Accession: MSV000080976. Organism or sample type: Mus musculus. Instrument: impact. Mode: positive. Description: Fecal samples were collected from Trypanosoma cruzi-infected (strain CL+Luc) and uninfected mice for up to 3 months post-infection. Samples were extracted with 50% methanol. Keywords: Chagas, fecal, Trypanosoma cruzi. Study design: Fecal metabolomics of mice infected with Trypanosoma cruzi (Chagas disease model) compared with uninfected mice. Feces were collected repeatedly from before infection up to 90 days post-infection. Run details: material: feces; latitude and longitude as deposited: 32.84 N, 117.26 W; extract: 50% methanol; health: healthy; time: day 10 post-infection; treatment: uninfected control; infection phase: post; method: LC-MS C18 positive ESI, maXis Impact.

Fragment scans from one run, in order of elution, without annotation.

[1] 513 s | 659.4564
Mass  int %
87.0485  31
99.0836  26
108.0904  20
115.0781  48
117.0575  37
117.0949  100
133.0873  22
157.1270  27
175.1152  23
175.1360  68
186.1275  33
233.1775  32
389.2435  41
433.2800  26
447.2826  31
491.3284  28
505.3017  28
563.3345  31
621.3817  25
621.4196  22
656.4261  19
657.4560  36

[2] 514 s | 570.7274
Mass  int %
89.0654  29
115.0784  31
117.0949  100
133.0913  39
157.1278  30
175.1358  98
177.1131  23
313.2009  32
331.2096  36
371.2430  26
389.2483  97
390.2570  24
393.2114  64
447.2975  50
451.2532  47
487.3168  22
498.3087  32
505.3253  28
509.2957  24
563.3760  38
567.3601  37
568.3360  34

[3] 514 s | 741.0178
Mass  int %
87.0484  19
99.0840  28
103.0432  32
115.0781  24
117.0942  100
157.1072  32
157.1251  40
175.1353  67
186.1274  26
215.1467  21
233.1766  50
291.2170  19
313.2003  22
361.1828  22
389.2516  31
447.2898  38
477.2651  19
535.3103  19
593.3475  32
651.3906  28
709.4327  35
737.5053  20

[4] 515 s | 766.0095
Mass  int %
99.0840  4
103.0436  5
115.0789  4
117.0941  12
157.1061  4
157.1252  5
175.1358  9
186.1280  5
233.1772  4
313.2005  3
331.2115  3
347.1698  3
389.2515  5
447.2926  5
463.2522  4
521.2908  6
579.3336  6
637.3796  4
695.4185  5
753.4589  3
754.4636  3
766.0013  100

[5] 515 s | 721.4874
Mass  int %
99.0840  19
103.0408  22
115.0785  21
117.0947  100
157.1044  29
157.1250  19
175.1350  90
186.1270  35
233.1765  62
313.2014  25
331.2121  25
371.2387  24
375.1978  27
389.2476  29
433.2392  39
447.2937  40
491.2831  39
505.3320  33
549.3235  40
563.3807  21
607.3661  53
665.4058  44

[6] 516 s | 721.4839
Mass  int %
87.0483  3
99.0843  2
103.0435  2
115.0795  2
117.0942  7
157.1062  3
157.1243  3
175.1353  5
186.1268  3
215.1490  2
233.1771  2
371.2436  2
375.1995  3
389.2503  3
433.2436  3
447.2939  3
491.2815  4
505.3316  2
549.3247  2
607.3710  2
665.4071  4
721.4731  100

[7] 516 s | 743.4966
Mass  int %
99.0843  3
103.0433  2
115.0784  2
117.0943  8
157.1069  4
175.1355  5
186.1263  2
215.1458  2
233.1769  3
313.1988  3
331.2117  2
361.1856  2
389.2522  4
419.2262  3
447.2948  3
477.2679  4
505.3336  3
535.3118  3
593.3512  3
651.3898  4
709.4352  4
743.4863  100

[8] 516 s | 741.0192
Mass  int %
87.0490  23
99.0856  33
103.0426  49
108.0886  22
115.0787  30
117.0944  100
147.0688  21
157.1246  20
175.1353  81
186.1255  28
233.1762  38
389.2522  47
419.2243  32
447.2933  31
477.2720  31
505.3368  24
535.3069  25
593.3505  22
651.3927  40
709.4384  35
737.5020  40
738.5057  20

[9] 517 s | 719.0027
Mass  int %
87.0492  23
103.0429  31
108.0907  22
115.0795  35
117.0943  100
157.1062  34
157.1261  43
161.0816  22
175.1353  86
186.1260  40
233.1765  48
331.2089  20
375.1994  38
389.2519  46
433.2413  39
447.2936  23
491.2839  36
505.3391  27
549.3239  37
607.3634  26
665.4057  39
666.4086  21

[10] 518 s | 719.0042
Mass  int %
99.0844  24
103.0427  32
115.0778  32
117.0945  100
157.1070  30
157.1237  28
175.1356  77
186.1257  27
233.1752  34
313.1977  24
331.2090  20
371.2413  18
375.2004  23
389.2501  25
433.2410  24
447.2932  29
491.2837  18
505.3307  36
549.3259  31
607.3637  35
665.4086  45
715.4866  17

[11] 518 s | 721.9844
Mass  int %
99.0846  4
103.0442  3
115.0782  4
117.0933  7
133.0896  3
157.1070  4
157.1233  3
175.1366  7
186.1283  3
233.1750  3
313.2018  3
331.2124  3
375.2012  4
389.2498  4
433.2422  4
447.2961  5
491.2835  4
505.3311  3
549.3210  4
607.3652  6
665.4114  3
721.9738  100

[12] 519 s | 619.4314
Mass  int %
87.0480  31
89.0632  38
99.0848  39
115.0779  33
117.0941  100
133.0883  33
144.0786  40
157.1258  57
175.1361  96
233.1804  38
313.2003  27
331.2060  43
371.2392  36
389.2524  71
426.2590  38
447.2928  68
481.2647  26
505.3330  35
506.3372  40
539.3023  46
563.3759  39
597.3456  46

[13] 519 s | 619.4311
Mass  int %
87.0484  25
89.0635  25
99.0831  49
115.0786  18
117.0947  100
133.0873  39
157.1259  28
175.1352  53
177.1147  30
186.1277  22
233.1786  21
313.2002  28
331.2134  20
389.2514  47
445.2769  18
447.2932  72
481.2682  36
491.3183  20
505.3309  45
539.3047  34
542.3395  21
597.3533  30

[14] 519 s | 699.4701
Mass  int %
89.0635  4
99.0834  5
117.0597  3
117.0944  9
133.0884  3
157.1066  3
175.1367  8
177.1165  3
186.1251  4
233.1757  3
389.2176  4
389.2502  3
447.2582  4
447.2876  3
505.3075  3
505.3356  4
563.3387  4
621.3800  3
639.7574  2
670.4600  2
679.4268  3
699.4609  100

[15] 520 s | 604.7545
Mass  int %
87.0489  35
89.0646  30
99.0846  41
117.0943  100
133.0891  73
157.1289  32
175.1371  88
177.1165  24
243.2147  29
313.2018  34
331.2106  41
367.3359  30
369.3523  66
385.3453  71
389.2519  48
403.3546  30
437.2301  40
447.2931  75
505.3350  52
520.3222  30
520.8238  25
553.3189  38

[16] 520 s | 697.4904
Mass  int %
87.0482  49
99.0835  23
115.0792  25
117.0577  25
117.0947  100
133.0878  30
157.1070  27
157.1238  33
175.1362  73
177.1152  31
233.1766  55
313.1997  32
389.2139  30
389.2519  27
447.2633  33
447.2888  37
505.3001  34
505.3362  31
563.3430  40
563.3700  35
621.3791  34
679.4244  33

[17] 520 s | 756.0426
Mass  int %
99.0826  26
115.0784  29
117.0950  100
131.0735  25
157.1044  21
157.1239  34
158.0969  26
175.1362  67
177.1173  35
186.1281  31
233.1765  39
291.2204  32
313.2030  19
389.2493  21
447.2910  42
449.2719  19
505.3352  30
507.3120  31
565.3618  19
623.3941  29
681.4352  28
739.4852  34

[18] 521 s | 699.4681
Mass  int %
99.0843  3
115.0789  2
117.0577  4
117.0943  7
157.1069  2
157.1248  3
175.1353  4
186.1247  2
233.1769  2
313.1965  2
331.2122  3
389.2175  3
389.2505  3
447.2600  4
447.2887  3
505.2998  3
563.3410  3
621.3851  2
670.4618  3
670.9658  2
679.4277  3
699.4594  100

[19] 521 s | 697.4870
Mass  int %
99.0844  32
115.0786  35
117.0582  34
117.0943  100
133.0901  31
157.1071  20
157.1246  36
175.1359  66
186.1275  27
233.1766  36
313.1970  30
331.2125  17
389.2169  21
389.2502  35
447.2549  32
447.2933  38
505.3004  28
563.3424  41
621.3813  24
670.4542  24
670.9551  18
679.4230  34

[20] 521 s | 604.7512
Mass  int %
89.0635  41
99.0829  37
115.0802  32
117.0949  99
133.0884  77
157.1266  30
175.1361  91
233.1797  36
313.2004  41
331.2143  51
389.2509  100
404.2363  24
433.2670  36
437.2389  66
447.2926  80
462.2796  44
491.3076  26
495.2789  41
505.3337  62
506.3399  28
553.3183  51
563.3802  45

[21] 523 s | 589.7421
Mass  int %
99.0845  39
115.0791  44
117.0947  100
133.0889  23
157.1277  24
175.1357  60
186.1265  25
233.1774  27
313.1983  32
331.2109  40
371.2390  43
389.2505  87
390.2569  21
393.2116  60
447.2968  95
448.2943  25
451.2577  31
505.3350  61
509.2939  34
556.3517  22
563.3807  33
567.3331  34

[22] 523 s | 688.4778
Mass  int %
99.0835  26
108.0902  35
115.0788  28
117.0585  41
117.0953  100
133.0887  27
157.1251  26
175.1343  88
233.1759  34
331.1712  24
389.2161  46
447.2622  38
505.3018  40
505.3371  29
563.3421  35
607.4033  23
621.3863  39
629.7558  29
679.4231  44
684.7797  71
685.1130  75
685.4561  43

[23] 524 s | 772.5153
Mass  int %
87.0487  2
99.0842  2
103.0427  3
117.0942  7
147.0683  2
157.1067  4
157.1231  4
175.1353  6
186.1267  3
233.1760  4
361.1848  2
389.2516  4
419.2273  4
447.2928  3
477.2678  3
505.3344  2
535.3095  4
593.3502  3
651.3932  4
709.4304  4
767.4753  4
772.5067  100

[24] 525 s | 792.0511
Mass  int %
87.0477  30
99.0843  30
103.0431  30
115.0787  29
117.0942  100
157.1074  27
157.1256  30
175.1347  59
186.1261  33
233.1773  47
389.2502  35
405.2086  31
447.2948  27
463.2534  22
505.3314  21
521.2960  29
563.3795  20
579.3347  33
637.3734  29
695.4158  36
753.4601  31
788.5273  34

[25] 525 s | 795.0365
Mass  int %
99.0839  30
103.0422  32
115.0783  27
117.0944  100
157.1061  21
157.1254  29
175.1362  68
186.1266  52
215.1471  19
233.1761  48
313.2003  25
389.2492  46
405.2081  28
447.2913  51
505.3352  40
521.2971  39
563.3740  19
579.3372  29
637.3806  35
695.4196  44
753.4590  55
793.5110  24

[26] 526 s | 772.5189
Mass  int %
99.0839  37
103.0433  29
117.0945  100
157.1063  37
157.1242  40
175.1360  68
186.1269  47
215.1488  32
233.1781  64
331.2132  26
361.1839  27
389.2499  63
419.2252  38
447.2942  72
477.2682  41
505.3320  49
535.3105  43
563.3776  27
593.3539  43
651.3925  40
709.4340  49
767.4761  59

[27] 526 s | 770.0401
Mass  int %
99.0853  25
103.0433  23
115.0778  21
117.0944  100
157.1069  32
157.1261  35
172.0930  28
175.1354  89
176.1383  20
186.1275  38
233.1761  51
389.2521  40
419.2277  29
447.2935  38
477.2634  27
505.3337  27
535.3103  33
563.3729  21
593.3513  30
651.3876  30
709.4313  31
767.4795  42

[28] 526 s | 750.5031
Mass  int %
87.0489  3
103.0435  3
117.0944  8
157.1073  3
175.1355  7
186.1272  4
233.1763  3
313.2001  3
331.2115  3
389.2515  4
433.2383  3
447.2920  4
505.3387  3
549.3224  3
607.3648  3
665.4055  4
723.4497  4
747.4852  8
747.8221  9
748.1532  7
748.4904  4
750.4941  100

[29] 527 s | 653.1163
Mass  int %
89.0642  43
99.0847  28
115.0780  20
117.0940  100
133.0890  74
144.0809  24
157.1255  20
175.1361  51
177.1163  17
233.1764  29
291.2262  17
331.2103  19
389.2469  32
419.2623  18
433.2699  17
447.2876  28
505.3319  32
583.3324  27
595.3954  37
595.7296  16
649.4371  18
651.4183  31

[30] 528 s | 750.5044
Mass  int %
99.0837  3
103.0428  3
117.0941  7
157.1065  4
175.1353  5
186.1266  4
233.1752  3
389.2513  4
433.2407  4
447.2937  5
491.2841  3
505.3382  3
549.3207  3
563.3764  3
607.3680  3
665.4084  3
723.4536  4
747.4822  8
747.8235  11
748.1546  8
748.4924  3
750.4949  100

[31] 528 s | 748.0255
Mass  int %
87.0486  21
99.0842  30
103.0423  37
115.0791  34
117.0942  100
133.0893  18
157.1095  25
157.1248  30
175.1356  79
186.1280  36
233.1775  38
291.2162  18
389.2530  37
433.2426  38
447.2910  38
491.2880  26
505.3347  22
549.3259  28
607.3675  26
665.4059  28
723.4514  34
744.4863  19

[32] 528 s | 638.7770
Mass  int %
87.0478  26
89.0645  55
99.0850  43
115.0779  29
117.0943  100
133.0884  55
157.1267  33
175.1364  80
177.1162  52
233.1778  52
313.2026  29
331.2087  36
349.1822  24
371.2422  26
389.2528  79
426.2578  23
447.2903  57
505.3329  64
563.3745  34
607.3932  23
621.4177  28
635.3987  22

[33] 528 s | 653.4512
Mass  int %
108.0900  22
115.0780  36
117.0941  100
133.0892  44
157.1255  34
166.0936  21
175.1366  76
177.1173  27
233.1749  37
313.1996  31
331.2137  27
389.2510  58
447.2933  56
477.2859  21
505.3348  49
525.2833  23
563.3733  39
583.3318  27
595.7263  20
621.4164  27
641.3661  32
651.4202  21

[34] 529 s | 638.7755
Mass  int %
81.0370  18
89.0642  19
99.0839  25
115.0799  25
117.0952  100
133.0897  46
144.0807  32
166.0937  26
175.1361  54
177.1151  19
233.1778  35
331.2076  37
371.2416  18
389.2498  65
433.2752  20
447.2928  59
481.2658  23
505.3346  63
539.3059  19
563.3813  39
621.4254  25
636.3973  18

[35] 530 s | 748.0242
Mass  int %
87.0485  27
99.0847  50
103.0421  24
108.0878  23
115.0784  53
117.0953  100
157.1263  61
175.1365  85
179.1046  22
186.1268  32
233.1780  28
375.1997  24
389.2509  39
433.2389  35
447.2913  22
491.2836  25
505.3382  26
607.3647  23
665.4091  26
688.4584  27
723.4540  36
744.5045  57

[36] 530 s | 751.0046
Mass  int %
103.0439  4
115.0784  5
117.0946  12
157.1077  3
157.1251  4
175.1355  10
186.1263  3
233.1786  4
331.2104  3
389.2484  5
433.2398  4
447.2954  7
549.3260  4
607.3625  4
665.4218  3
723.4505  5
747.4871  8
747.8251  10
748.1581  8
748.4801  3
749.4924  5
750.9973  100

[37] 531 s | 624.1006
Mass  int %
89.0639  15
99.0841  15
115.0790  14
117.0953  61
133.0900  52
144.0799  15
175.1359  41
233.1769  24
313.2016  31
331.2100  30
371.2433  18
375.2276  15
389.2533  50
437.2382  31
447.2952  58
462.2833  15
505.3354  48
553.3247  22
563.3802  23
611.3647  22
621.4175  33
622.0291  100

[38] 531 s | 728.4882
Mass  int %
99.0855  2
115.0794  3
117.0586  4
117.0949  9
133.0897  2
157.1082  3
157.1246  3
175.1353  6
186.1263  3
233.1765  4
331.2124  2
371.2418  2
389.2196  2
389.2515  4
390.2598  2
447.2585  4
447.2906  3
505.3079  3
563.3488  3
621.3798  4
679.4293  3
728.4832  100

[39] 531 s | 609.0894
Mass  int %
87.0488  25
89.0640  39
99.0856  34
117.0944  77
133.0903  100
157.1267  47
175.1367  61
177.1155  53
186.1301  25
233.1798  33
313.1973  31
331.2155  27
371.2401  35
389.2535  62
393.2123  35
447.2944  65
448.2996  25
505.3367  49
563.3787  37
567.3364  29
606.0638  24
606.3930  28

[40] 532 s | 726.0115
Mass  int %
115.0791  26
117.0568  30
117.0944  84
157.1252  45
175.0956  22
175.1357  100
186.1280  30
233.1770  44
291.2195  23
313.2004  30
331.2136  26
389.2249  27
389.2485  39
447.2603  54
447.2947  57
505.3050  43
506.3323  20
563.3505  32
621.3884  37
679.4269  33
699.4784  25
703.7938  20

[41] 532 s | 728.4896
Mass  int %
99.0848  3
117.0581  3
117.0946  8
157.1053  4
157.1255  3
175.1360  6
186.1267  2
233.1766  3
313.2014  2
389.2142  3
389.2512  6
447.2604  3
447.2935  4
505.3039  3
505.3286  3
563.3447  4
621.3845  3
679.4269  4
680.4293  2
699.4877  2
703.7925  2
728.4824  100

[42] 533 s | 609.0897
Mass  int %
87.0494  33
89.0629  22
117.0947  100
133.0889  49
157.1246  22
175.1360  62
177.1145  29
233.1779  32
313.1982  27
331.2085  38
371.2411  23
389.2520  65
393.2101  37
411.2487  37
447.2925  72
451.2520  30
505.3326  54
506.3375  22
509.2912  28
556.3586  24
563.3807  37
567.3378  33

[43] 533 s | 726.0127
Mass  int %
87.0495  34
99.0843  33
117.0587  39
117.0949  100
157.1076  29
157.1250  37
175.1361  81
186.1283  23
233.1769  41
389.2154  33
389.2502  49
447.2575  38
447.2918  52
448.2979  19
505.3007  41
563.3403  34
621.3968  34
679.4230  38
699.4785  30
703.4612  18
703.7979  20
722.4858  22

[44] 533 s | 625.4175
Mass  int %
117.0940  10
133.0892  7
175.1368  8
233.1763  8
313.2007  9
331.2136  7
371.2395  6
389.2542  15
404.2405  6
433.2543  7
437.2381  8
447.2957  16
495.2769  8
505.3352  17
553.3154  7
563.3790  11
607.3926  6
611.3629  12
621.4202  6
622.0298  18
623.0330  7
625.4090  100

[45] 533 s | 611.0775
Mass  int %
87.0492  5
99.0857  4
117.0938  13
133.0889  5
175.1361  9
177.1170  5
233.1762  5
313.2014  6
331.2139  6
371.2401  4
389.2516  15
393.2106  6
411.2480  5
440.2716  4
447.2946  14
451.2517  5
469.2945  4
498.3118  5
505.3339  12
563.3760  8
567.3367  7
611.0704  100

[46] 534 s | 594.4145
Mass  int %
87.0487  35
89.0634  44
99.0846  35
115.0791  31
117.0946  96
133.0899  53
157.1251  29
175.1352  62
177.1156  39
233.1766  45
313.1977  55
331.2116  39
349.1847  49
371.2392  40
389.2498  79
418.2563  30
447.2920  100
465.2679  35
505.3341  82
523.3074  34
563.3726  55
581.3520  39

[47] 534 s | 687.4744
Mass  int %
87.0498  21
89.0636  21
99.0834  35
115.0792  35
117.0939  100
133.0907  57
144.0805  23
157.1237  24
166.0955  19
175.1356  41
177.1156  46
233.1766  23
405.2467  19
419.2664  21
505.3305  18
629.4225  20
629.7582  32
639.4004  23
653.4066  17
681.4431  18
683.4205  17
684.4456  26

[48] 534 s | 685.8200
Mass  int %
87.0470  32
89.0645  74
99.0836  70
115.0785  56
117.0951  92
133.0883  100
144.0815  37
157.1256  63
175.1362  81
177.1151  77
233.1764  38
349.1877  46
405.2499  32
435.2591  34
447.2940  31
505.3351  32
507.3145  41
629.4282  34
629.7626  38
630.0895  34
683.4229  47
683.7720  47

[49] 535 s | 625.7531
Mass  int %
99.0840  9
103.0439  8
117.0939  22
133.0896  13
144.0812  7
175.1339  11
233.1801  6
313.2000  8
371.2406  7
389.2560  18
429.2874  7
447.2957  17
491.3036  9
505.3396  15
549.3517  6
563.3781  8
611.3609  8
621.4151  8
622.0301  14
623.0325  13
624.0304  9
625.7452  100

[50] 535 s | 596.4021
Mass  int %
115.0808  26
117.0953  67
133.0888  46
157.1240  34
175.1359  83
233.1762  24
313.1993  26
331.2108  29
349.1855  43
360.2146  30
371.2378  51
389.2490  87
390.2519  23
429.2835  24
447.2904  100
448.2994  25
465.2693  22
505.3332  70
523.3041  29
563.3715  67
581.3474  38
592.3857  21

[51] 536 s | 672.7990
Mass  int %
87.0482  6
89.0635  7
99.0838  7
115.0786  7
117.0942  18
133.0884  17
144.0800  5
157.1253  8
166.0937  6
175.1361  15
177.1157  10
233.1765  7
349.1820  5
389.2503  5
447.2892  7
535.3420  5
615.0878  5
667.4234  5
669.4473  23
669.9529  17
670.4584  100
670.9592  72

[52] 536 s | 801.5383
Mass  int %
99.0836  2
103.0427  2
115.0794  2
117.0950  7
157.1071  2
157.1249  5
175.1350  5
186.1271  5
233.1777  3
313.2005  2
361.1862  2
389.2529  4
419.2298  3
447.2964  4
505.3334  4
535.3151  4
563.3709  3
593.3484  4
651.3950  4
709.4357  4
767.4828  4
801.5287  100

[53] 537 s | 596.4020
Mass  int %
117.0943  100
133.0900  30
175.1360  41
186.1279  27
233.1774  41
313.1986  29
331.2080  25
349.1873  21
360.2130  27
371.2367  23
389.2508  88
390.2542  21
407.2277  30
447.2896  87
448.2971  31
476.2958  23
505.3290  82
506.3331  23
523.3058  21
534.3346  27
563.3729  66
581.3475  32

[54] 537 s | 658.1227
Mass  int %
87.0476  32
89.0629  42
99.0835  36
115.0787  57
117.0944  100
133.0886  75
157.1253  57
175.1357  80
177.1153  42
233.1755  48
389.2502  40
433.2768  25
447.2864  40
463.2887  24
477.3066  26
505.3383  38
563.3762  30
593.3857  26
623.4010  26
651.4246  25
655.0914  31
655.4263  39

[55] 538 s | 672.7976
Mass  int %
87.0467  12
89.0636  10
99.0836  13
115.0788  9
117.0950  22
133.0893  29
166.0953  10
175.1367  25
177.1147  12
233.1791  16
389.2531  15
433.2750  10
447.2916  21
505.3320  13
525.2891  9
563.3749  13
621.4193  17
641.3713  13
669.4458  21
669.9551  19
670.4575  100
670.9591  74

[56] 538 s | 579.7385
Mass  int %
87.0480  31
117.0949  99
144.0804  25
173.1004  25
175.1356  71
177.1159  25
313.1989  34
331.2094  52
363.2044  36
371.2401  40
389.2542  87
390.2542  39
396.7444  31
421.2385  39
447.2949  100
448.2952  28
479.2839  24
483.3020  26
505.3302  58
506.3406  36
537.3303  43
563.3798  27

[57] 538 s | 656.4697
Mass  int %
89.0634  36
99.0849  49
115.0796  51
117.0951  100
133.0885  56
157.1262  30
175.1352  70
177.1172  43
188.1064  31
233.1764  41
347.2039  25
389.2527  62
393.2069  25
447.2937  55
463.2921  36
505.3307  25
535.3508  26
563.3766  41
607.4044  29
623.3975  25
653.4131  33
654.4212  28

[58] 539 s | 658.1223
Mass  int %
87.0487  57
89.0638  36
99.0846  27
115.0784  41
117.0945  100
133.0887  100
144.0806  38
157.1240  41
175.1360  75
177.1164  52
313.2001  39
331.2113  31
389.2511  73
437.2367  27
447.2920  58
481.2632  30
491.3235  30
505.3365  53
549.3587  29
563.3775  46
597.3476  33
655.3906  36

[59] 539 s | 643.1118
Mass  int %
87.0476  19
89.0637  29
99.0837  21
115.0792  29
117.0943  100
133.0892  53
157.1265  31
175.1363  39
177.1169  29
233.1750  25
389.2499  26
405.2508  19
447.2929  35
477.3051  22
505.3325  37
563.3778  32
565.3523  19
579.3688  22
637.4131  22
639.3956  20
640.0837  33
640.4162  29

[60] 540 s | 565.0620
Mass  int %
99.0849  39
117.0948  65
133.0918  38
175.1369  64
184.8912  26
282.2796  39
310.3102  50
313.2005  68
331.2133  34
377.2158  36
380.2526  36
389.2549  100
390.2594  39
432.2744  32
435.2612  38
447.2920  77
490.8126  24
505.3404  55
519.3320  37
551.3478  30
561.7031  32
563.3801  60
